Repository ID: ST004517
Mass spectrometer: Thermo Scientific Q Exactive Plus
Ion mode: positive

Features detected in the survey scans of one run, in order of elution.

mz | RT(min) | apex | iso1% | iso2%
772.3382 | 11.75 | 2.0e6 | 41 | -
274.2742 | 11.75 | 4.5e5 | - | -
816.3643 | 11.77 | 2.5e6 | 46 | -
451.3419 | 11.77 | 5.8e5 | - | -
577.3459 | 11.77 | 5.2e5 | - | -
562.3361 | 11.77 | 4.6e5 | - | -
698.2654 | 11.77 | 4.6e5 | 39 | -
335.2369 | 11.78 | 4.1e6 | 29 | -
835.5323 | 11.78 | 3.6e6 | 54 | 16
860.3905 | 11.78 | 3.0e6 | 41 | -
466.3162 | 11.78 | 2.9e6 | 26 | -
650.3883 | 11.78 | 6.4e5 | - | -
606.3623 | 11.78 | 5.9e5 | - | -
450.3177 | 11.78 | 5.9e5 | - | -
742.2912 | 11.78 | 5.5e5 | 40 | -
245.1537 | 11.78 | 5.0e5 | - | -
786.3177 | 11.78 | 4.7e5 | - | -
904.4164 | 11.79 | 1.4e6 | 54 | -
417.1993 | 11.79 | 6.2e5 | - | -
665.3981 | 11.79 | 4.6e5 | - | -
948.4430 | 11.81 | 8.2e5 | 46 | -
429.2612 | 11.81 | 6.1e5 | 31 | -
439.2126 | 11.82 | 7.8e5 | - | -
992.4692 | 11.82 | 7.3e5 | 53 | -
422.2901 | 11.82 | 7.2e5 | 26 | -
387.2531 | 11.82 | 4.6e5 | - | -
549.2779 | 11.83 | 2.7e6 | 61 | -
461.2256 | 11.83 | 1.0e6 | 50 | -
540.7645 | 11.83 | 9.7e5 | 60 | -
510.2381 | 11.83 | 5.5e5 | 46 | -
1036.4954 | 11.83 | 4.9e5 | - | -
571.2913 | 11.85 | 3.0e6 | 56 | -
593.3045 | 11.85 | 2.9e6 | 61 | -
483.2387 | 11.85 | 1.3e6 | 50 | -
562.7782 | 11.85 | 9.6e5 | 56 | -
554.2647 | 11.85 | 7.2e5 | 47 | -
532.2512 | 11.85 | 6.3e5 | 65 | -
395.2641 | 11.85 | 6.0e5 | - | -
615.3174 | 11.86 | 2.5e6 | 58 | -
637.3307 | 11.86 | 2.3e6 | 60 | -
412.2906 | 11.86 | 1.8e6 | 19 | -
527.2648 | 11.86 | 1.8e6 | 50 | -
505.2518 | 11.86 | 1.3e6 | - | -
584.7912 | 11.86 | 7.9e5 | 71 | -
576.2780 | 11.86 | 6.9e5 | 48 | -
606.8045 | 11.86 | 6.5e5 | 76 | -
598.2909 | 11.86 | 6.3e5 | - | -
518.7516 | 11.86 | 5.8e5 | 59 | -
628.8174 | 11.86 | 5.8e5 | 56 | -
620.3040 | 11.86 | 4.6e5 | 76 | -
659.3435 | 11.87 | 1.7e6 | 73 | -
681.3563 | 11.87 | 1.4e6 | 72 | -
703.3695 | 11.87 | 1.3e6 | 66 | -
420.2282 | 11.87 | 5.1e5 | - | -
725.3824 | 11.89 | 9.2e5 | 91 | -
747.3958 | 11.89 | 8.6e5 | 71 | -
791.4223 | 11.89 | 7.4e5 | 67 | -
769.4072 | 11.89 | 6.5e5 | 90 | -
622.3072 | 11.89 | 4.3e5 | 59 | -
406.3530 | 11.90 | 8.5e5 | - | -
813.4333 | 11.90 | 5.1e5 | 89 | -
835.4477 | 11.90 | 5.0e5 | 97 | -
578.2811 | 11.90 | 4.6e5 | 84 | -
500.3791 | 11.91 | 2.9e6 | - | -
483.3527 | 11.91 | 1.1e6 | 23 | -
592.3267 | 11.91 | 9.4e5 | 77 | -
621.6789 | 11.91 | 8.1e5 | 90 | -
607.0028 | 11.91 | 7.9e5 | - | -
548.3008 | 11.91 | 7.6e5 | - | -
651.0283 | 11.91 | 6.9e5 | 128 | -
625.1100 | 11.91 | 6.7e5 | - | -
250.1780 | 11.91 | 6.6e5 | - | -
533.9606 | 11.91 | 6.4e5 | - | -
665.7041 | 11.91 | 6.0e5 | 112 | -
695.3898 | 11.91 | 6.0e5 | - | -
636.3517 | 11.91 | 5.9e5 | 134 | -
739.4154 | 11.91 | 5.8e5 | - | -
724.7410 | 11.91 | 5.5e5 | - | -
658.1292 | 11.91 | 5.4e5 | - | -
709.7302 | 11.91 | 5.2e5 | 106 | -
768.7657 | 11.91 | 5.0e5 | - | -
754.0910 | 11.91 | 4.8e5 | - | -
601.3305 | 11.91 | 4.8e5 | - | -
646.8726 | 11.91 | 4.7e5 | 108 | -
680.3798 | 11.91 | 4.6e5 | 127 | -
669.1363 | 11.91 | 4.5e5 | - | -
662.1887 | 11.91 | 4.5e5 | - | -
562.9770 | 11.93 | 8.2e5 | 95 | -
577.6525 | 11.93 | 6.9e5 | 90 | -
603.0967 | 11.93 | 6.0e5 | - | -
624.8589 | 11.93 | 5.3e5 | - | -
595.6526 | 11.93 | 5.1e5 | 57 | -
647.1220 | 11.93 | 5.0e5 | - | -
614.1022 | 11.93 | 5.0e5 | - | -
592.0910 | 11.93 | 4.8e5 | - | -
613.8505 | 11.93 | 4.7e5 | 81 | -
343.2952 | 11.97 | 2.6e6 | - | -
669.3900 | 11.97 | 1.2e6 | - | -
739.0813 | 11.97 | 1.1e6 | - | -
501.3824 | 11.97 | 9.8e5 | - | -
514.3579 | 11.97 | 9.7e5 | - | -
636.1161 | 11.97 | 8.6e5 | - | -
649.0121 | 11.97 | 6.6e5 | - | -
820.9233 | 11.97 | 6.2e5 | - | -
685.0381 | 11.97 | 5.8e5 | - | -
603.3481 | 11.97 | 5.7e5 | - | -
683.6339 | 11.98 | 1.2e6 | - | -
662.3892 | 11.98 | 9.5e5 | - | -
88.0757 | 11.98 | 9.2e5 | - | -
710.8599 | 11.99 | 8.8e5 | - | -
714.7240 | 11.99 | 7.3e5 | - | -
110.5216 | 11.99 | 6.8e5 | - | -
717.8151 | 11.99 | 6.7e5 | - | -
440.2852 | 11.99 | 5.1e5 | - | -
391.2841 | 12.00 | 2.4e6 | 28 | -
724.4189 | 12.00 | 5.9e5 | - | -
338.2169 | 12.03 | 1.5e6 | - | -
300.1596 | 12.04 | 1.2e6 | - | -
302.2688 | 12.04 | 9.5e5 | - | -
384.3082 | 12.04 | 8.1e5 | - | -
435.3109 | 12.04 | 5.5e5 | - | -
101.0596 | 12.04 | 4.6e5 | - | -
426.3057 | 12.06 | 2.1e6 | 19 | -
409.2793 | 12.06 | 7.2e5 | - | -
288.2532 | 12.07 | 4.0e6 | 18 | -
450.3785 | 12.07 | 2.3e6 | 22 | -
357.2785 | 12.07 | 1.0e6 | - | -
479.3370 | 12.07 | 6.4e5 | 39 | -
501.3500 | 12.07 | 6.1e5 | - | -
457.3240 | 12.07 | 5.3e5 | 51 | -
385.3098 | 12.08 | 3.5e6 | 25 | -
135.0803 | 12.08 | 1.8e6 | - | -
421.3308 | 12.08 | 1.1e6 | - | -
523.3629 | 12.08 | 5.4e5 | - | -
367.2991 | 12.08 | 4.9e5 | - | -
107.0854 | 12.08 | 4.8e5 | - | -
498.3631 | 12.09 | 1.1e6 | - | -
225.1961 | 12.09 | 4.4e5 | - | -
545.3759 | 12.09 | 4.3e5 | 52 | -
113.9636 | 12.11 | 3.6e6 | - | -
200.9956 | 12.11 | 5.7e5 | - | -
302.2148 | 12.12 | 9.5e5 | - | -
494.4048 | 12.12 | 8.7e5 | - | -
154.9901 | 12.13 | 3.4e6 | - | -
225.1486 | 12.15 | 5.3e5 | - | -
300.2899 | 12.16 | 9.2e5 | - | -
484.3630 | 12.17 | 1.2e6 | - | -
431.3155 | 12.17 | 9.0e5 | - | -
332.3158 | 12.19 | 2.6e6 | - | -
110.5216 | 12.19 | 8.3e5 | - | -
461.1436 | 12.20 | 2.5e6 | - | -
478.1701 | 12.20 | 2.2e6 | - | -
709.6017 | 12.20 | 5.2e5 | - | -
424.3049 | 12.21 | 3.2e6 | 30 | -
319.1899 | 12.21 | 2.3e6 | - | -
453.3567 | 12.21 | 1.7e6 | - | -
861.6429 | 12.21 | 1.2e6 | 61 | -
878.6688 | 12.21 | 9.4e5 | - | -
389.2677 | 12.21 | 7.5e5 | - | -
683.1851 | 12.21 | 6.1e5 | - | -
665.3760 | 12.21 | 5.3e5 | - | -
816.4541 | 12.21 | 4.4e5 | - | -
871.4995 | 12.23 | 3.5e6 | 55 | -
799.5702 | 12.23 | 3.2e6 | - | -
92.8443 | 12.23 | 2.6e6 | - | -
92.7312 | 12.23 | 1.9e6 | - | -
504.2397 | 12.23 | 1.5e6 | 17 | 31
640.3971 | 12.23 | 1.4e6 | - | -
91.0541 | 12.23 | 1.3e6 | - | -
463.2132 | 12.23 | 1.3e6 | 19 | -
97.4245 | 12.23 | 1.3e6 | - | -
832.5922 | 12.23 | 1.2e6 | - | -
337.2521 | 12.23 | 1.1e6 | - | -
105.0696 | 12.23 | 1.1e6 | - | -
794.4406 | 12.23 | 1.1e6 | - | -
119.0852 | 12.23 | 9.5e5 | - | -
436.2536 | 12.23 | 9.3e5 | - | -
783.1833 | 12.23 | 9.1e5 | - | -
797.4512 | 12.23 | 8.7e5 | - | -
805.1964 | 12.23 | 8.0e5 | - | -
772.1775 | 12.23 | 6.5e5 | - | -
81.0701 | 12.23 | 5.4e5 | - | -
450.3207 | 12.23 | 4.9e5 | - | -
683.3865 | 12.23 | 4.8e5 | - | -
131.0700 | 12.23 | 4.7e5 | - | -
717.1445 | 12.24 | 1.8e6 | - | -
739.4086 | 12.24 | 1.4e6 | - | -
728.4023 | 12.24 | 1.3e6 | - | -
728.1526 | 12.24 | 8.6e5 | - | -
749.9139 | 12.24 | 8.5e5 | 61 | -
772.4304 | 12.24 | 8.1e5 | - | -
742.6532 | 12.24 | 7.1e5 | - | -
734.4136 | 12.24 | 4.7e5 | - | -
200.2369 | 12.25 | 2.1e6 | - | -
695.1325 | 12.25 | 1.3e6 | - | -
706.3902 | 12.25 | 1.0e6 | - | -
684.3754 | 12.25 | 9.2e5 | - | -
716.8941 | 12.25 | 8.7e5 | 108 | -
99.0135 | 12.25 | 7.2e5 | - | -
683.8738 | 12.25 | 6.6e5 | - | -
694.8817 | 12.25 | 6.2e5 | 125 | -
246.1212 | 12.25 | 6.1e5 | - | -
256.2632 | 12.27 | 1.5e6 | - | -
673.1191 | 12.27 | 1.1e6 | - | -
662.1129 | 12.27 | 8.8e5 | - | -
684.1254 | 12.27 | 8.6e5 | - | -
672.8664 | 12.27 | 6.6e5 | 103 | -
862.1295 | 12.27 | 6.6e5 | - | -
651.1060 | 12.28 | 9.1e5 | - | -
817.7688 | 12.28 | 8.3e5 | 121 | -
803.0932 | 12.28 | 8.1e5 | 125 | -
832.7784 | 12.28 | 7.6e5 | - | -
847.4539 | 12.28 | 7.0e5 | - | -
628.8410 | 12.28 | 5.7e5 | - | -
629.0933 | 12.28 | 5.7e5 | - | -
424.2899 | 12.28 | 5.4e5 | - | -
833.1134 | 12.28 | 4.6e5 | - | -
316.2843 | 12.29 | 2.4e6 | - | -
773.7435 | 12.29 | 1.0e6 | 120 | -
788.4180 | 12.29 | 9.6e5 | 47 | -
172.1694 | 12.30 | 3.0e6 | - | -
729.7176 | 12.30 | 1.4e6 | 112 | -
744.3924 | 12.30 | 1.1e6 | 123 | -
759.0677 | 12.30 | 8.9e5 | 156 | -
281.2473 | 12.30 | 5.7e5 | - | -
646.4722 | 12.30 | 4.6e5 | - | -
399.3252 | 12.32 | 3.4e6 | 28 | -
700.3664 | 12.32 | 2.1e6 | 101 | -
685.6912 | 12.32 | 2.0e6 | 89 | -
339.2680 | 12.32 | 1.7e6 | - | -
671.0165 | 12.32 | 1.6e6 | 97 | -
431.2761 | 12.32 | 1.6e6 | - | -
715.0422 | 12.32 | 1.5e6 | 104 | -
332.3156 | 12.32 | 1.4e6 | - | -
488.2448 | 12.32 | 1.1e6 | - | -
475.3388 | 12.32 | 9.6e5 | - | -
258.2790 | 12.32 | 9.3e5 | - | -
418.3392 | 12.32 | 8.9e5 | - | -
572.3996 | 12.32 | 8.6e5 | 33 | 48
529.2713 | 12.32 | 8.5e5 | - | -
381.3146 | 12.32 | 8.3e5 | - | -
304.2842 | 12.32 | 8.2e5 | - | -
734.7111 | 12.32 | 8.2e5 | - | -
615.3140 | 12.32 | 8.0e5 | - | -
602.4466 | 12.32 | 6.3e5 | - | -
690.4979 | 12.32 | 4.8e5 | - | -
558.4204 | 12.33 | 4.4e6 | 30 | 7
244.2634 | 12.33 | 1.5e6 | - | -
541.3935 | 12.33 | 1.3e6 | 33 | -
656.3408 | 12.33 | 1.2e6 | 112 | -
931.4680 | 12.33 | 7.2e5 | 113 | -
435.3463 | 12.33 | 7.0e5 | - | -
464.3318 | 12.33 | 6.7e5 | 43 | -
508.3575 | 12.33 | 6.2e5 | 44 | -
705.0262 | 12.33 | 6.1e5 | 83 | -
442.3184 | 12.33 | 6.0e5 | 48 | -
953.9819 | 12.33 | 5.9e5 | - | -
719.7021 | 12.33 | 5.8e5 | 105 | -
486.3443 | 12.33 | 5.1e5 | - | -
420.3055 | 12.33 | 4.8e5 | - | -
675.6757 | 12.33 | 4.4e5 | - | -
690.3515 | 12.33 | 4.4e5 | 104 | -
470.3318 | 12.34 | 3.3e6 | 27 | 5
399.1069 | 12.34 | 1.4e6 | - | -
417.1175 | 12.34 | 1.3e6 | - | -
865.4285 | 12.34 | 1.0e6 | 88 | -
887.4417 | 12.34 | 9.2e5 | 92 | -
453.3053 | 12.34 | 8.9e5 | 27 | -
641.6657 | 12.34 | 8.4e5 | 103 | -
568.1441 | 12.34 | 8.4e5 | - | -
612.3147 | 12.34 | 8.1e5 | - | -
193.0493 | 12.34 | 7.9e5 | - | -
909.4551 | 12.34 | 7.6e5 | 99 | -
626.9903 | 12.34 | 6.6e5 | 95 | -
207.0649 | 12.34 | 5.3e5 | - | -
563.3759 | 12.34 | 5.1e5 | - | -
237.0756 | 12.34 | 4.9e5 | - | -
530.3707 | 12.34 | 4.8e5 | 55 | -
799.3897 | 12.36 | 1.5e6 | 80 | -
821.4025 | 12.36 | 1.4e6 | 71 | -
843.4155 | 12.36 | 1.1e6 | 85 | -
534.3450 | 12.36 | 7.8e5 | - | -
568.6232 | 12.36 | 6.3e5 | - | -
383.3306 | 12.36 | 4.5e5 | - | -
777.3766 | 12.37 | 1.6e6 | 93 | -
711.3370 | 12.38 | 2.3e6 | 77 | -
733.3505 | 12.38 | 2.2e6 | 80 | -
755.3635 | 12.38 | 1.9e6 | 78 | -
298.2738 | 12.38 | 7.7e5 | - | -
214.2527 | 12.38 | 6.0e5 | - | -
806.3787 | 12.38 | 5.0e5 | 100 | -
828.3916 | 12.38 | 4.7e5 | - | -
556.2851 | 12.38 | 4.6e5 | - | -
702.8245 | 12.38 | 4.6e5 | - | -
694.3113 | 12.38 | 4.4e5 | - | -
595.1436 | 12.40 | 4.1e6 | 32 | -
667.3107 | 12.40 | 3.0e6 | 70 | -
303.1692 | 12.40 | 2.8e6 | 18 | -
645.2978 | 12.40 | 2.8e6 | 66 | -
689.3241 | 12.40 | 2.5e6 | 71 | -
612.1701 | 12.40 | 2.4e6 | 31 | -
324.1296 | 12.40 | 1.7e6 | 15 | -
468.2474 | 12.40 | 1.5e6 | 34 | -
291.1699 | 12.40 | 1.4e6 | - | -
577.1330 | 12.40 | 1.2e6 | - | -
149.0232 | 12.40 | 1.1e6 | - | -
762.3527 | 12.40 | 9.7e5 | 67 | -
740.3401 | 12.40 | 9.4e5 | 56 | -
636.7846 | 12.40 | 7.8e5 | - | -
658.7987 | 12.40 | 6.9e5 | - | -
784.3661 | 12.40 | 6.6e5 | 103 | -
628.2718 | 12.40 | 5.7e5 | 60 | -
177.0545 | 12.40 | 4.7e5 | - | -
223.0963 | 12.40 | 4.6e5 | - | -
333.1348 | 12.40 | 4.5e5 | - | -
650.2848 | 12.40 | 4.3e5 | - | -
615.3142 | 12.41 | 3.3e6 | 39 | 8
647.2514 | 12.41 | 3.2e6 | 36 | 14
251.1275 | 12.41 | 3.1e6 | - | -
470.3832 | 12.41 | 3.1e6 | 30 | -
417.3356 | 12.41 | 2.9e6 | - | -
591.3168 | 12.41 | 2.4e6 | 38 | -
623.2847 | 12.41 | 2.1e6 | 54 | -
344.6429 | 12.41 | 1.5e6 | 49 | -
180.1016 | 12.41 | 1.1e6 | - | -
718.3267 | 12.41 | 9.8e5 | 67 | -
696.3137 | 12.41 | 9.0e5 | 84 | -
674.3003 | 12.41 | 9.0e5 | 66 | -
1096.4569 | 12.41 | 8.8e5 | 50 | -
382.2430 | 12.41 | 7.8e5 | - | -
209.1169 | 12.41 | 7.7e5 | - | -
498.3261 | 12.41 | 6.1e5 | 26 | -
606.2589 | 12.41 | 5.6e5 | 37 | -
614.7714 | 12.41 | 4.8e5 | - | -
576.3364 | 12.41 | 4.3e5 | - | -
656.1964 | 12.42 | 1.6e6 | 48 | -
639.1698 | 12.42 | 1.5e6 | - | -
964.3788 | 12.42 | 1.4e6 | 50 | -
601.2715 | 12.42 | 1.3e6 | 53 | -
1008.4056 | 12.42 | 1.2e6 | - | -
579.2591 | 12.42 | 1.0e6 | 60 | -
1052.4313 | 12.42 | 9.3e5 | 58 | -
744.2491 | 12.42 | 8.6e5 | - | -
652.2874 | 12.42 | 7.3e5 | 84 | -
621.1590 | 12.42 | 7.2e5 | - | -
700.2219 | 12.42 | 6.3e5 | - | -
630.2752 | 12.42 | 6.1e5 | - | -
391.2837 | 12.44 | 4.1e6 | 28 | -
832.3010 | 12.44 | 1.5e6 | 51 | -
920.3526 | 12.44 | 1.5e6 | 51 | -
876.3268 | 12.44 | 1.3e6 | 54 | -
788.2744 | 12.44 | 1.2e6 | 40 | -
557.2458 | 12.44 | 8.9e5 | 43 | -
346.3312 | 12.44 | 7.1e5 | - | -
410.2379 | 12.44 | 7.1e5 | - | -
258.2790 | 12.44 | 6.3e5 | - | -
298.2739 | 12.45 | 1.6e6 | 19 | -
286.2738 | 12.46 | 1.8e6 | 18 | -
272.2945 | 12.46 | 8.7e5 | - | -
217.1074 | 12.46 | 5.3e5 | - | -
453.3569 | 12.48 | 1.4e6 | - | -
343.2629 | 12.48 | 1.1e6 | - | -
199.1690 | 12.48 | 7.3e5 | - | -
437.1931 | 12.49 | 2.0e6 | 27 | -
119.0855 | 12.49 | 7.9e5 | - | -
460.2690 | 12.49 | 5.0e5 | - | -
484.3474 | 12.50 | 2.4e6 | 25 | -
467.3210 | 12.50 | 6.0e5 | - | -
401.3046 | 12.50 | 4.6e5 | - | -
556.4049 | 12.52 | 1.1e6 | 31 | -
315.2529 | 12.52 | 4.8e5 | - | -
297.2424 | 12.52 | 4.6e5 | - | -
396.2588 | 12.53 | 2.6e6 | 20 | -
413.3046 | 12.53 | 7.8e5 | 28 | -
98.9839 | 12.54 | 4.7e5 | - | -
286.3102 | 12.55 | 3.0e6 | 19 | -
327.0078 | 12.55 | 2.5e6 | 10 | 96
331.0017 | 12.55 | 7.2e5 | - | -
625.4313 | 12.55 | 4.4e5 | - | -
346.3313 | 12.57 | 4.0e6 | 21 | -
110.5216 | 12.57 | 2.0e6 | - | -
431.3150 | 12.57 | 6.9e5 | - | -
484.3628 | 12.57 | 6.0e5 | - | -
390.3572 | 12.58 | 6.9e5 | - | -
258.2790 | 12.58 | 5.7e5 | - | -
131.9741 | 12.58 | 5.4e5 | - | -
468.3157 | 12.58 | 5.3e5 | - | -
255.1953 | 12.58 | 4.7e5 | - | -
581.4048 | 12.58 | 4.6e5 | 58 | -
401.3410 | 12.58 | 4.6e5 | - | -
182.0091 | 12.58 | 4.5e5 | - | -
375.2891 | 12.59 | 1.1e6 | 22 | -
371.3264 | 12.59 | 1.1e6 | 22 | -
493.3524 | 12.59 | 8.2e5 | 38 | -
515.3651 | 12.59 | 6.6e5 | 63 | -
537.3785 | 12.59 | 6.2e5 | 55 | -
559.3916 | 12.59 | 5.2e5 | 59 | -
417.3356 | 12.61 | 1.4e6 | 35 | -
255.1265 | 12.61 | 1.2e6 | - | -
355.2626 | 12.61 | 1.1e6 | - | -
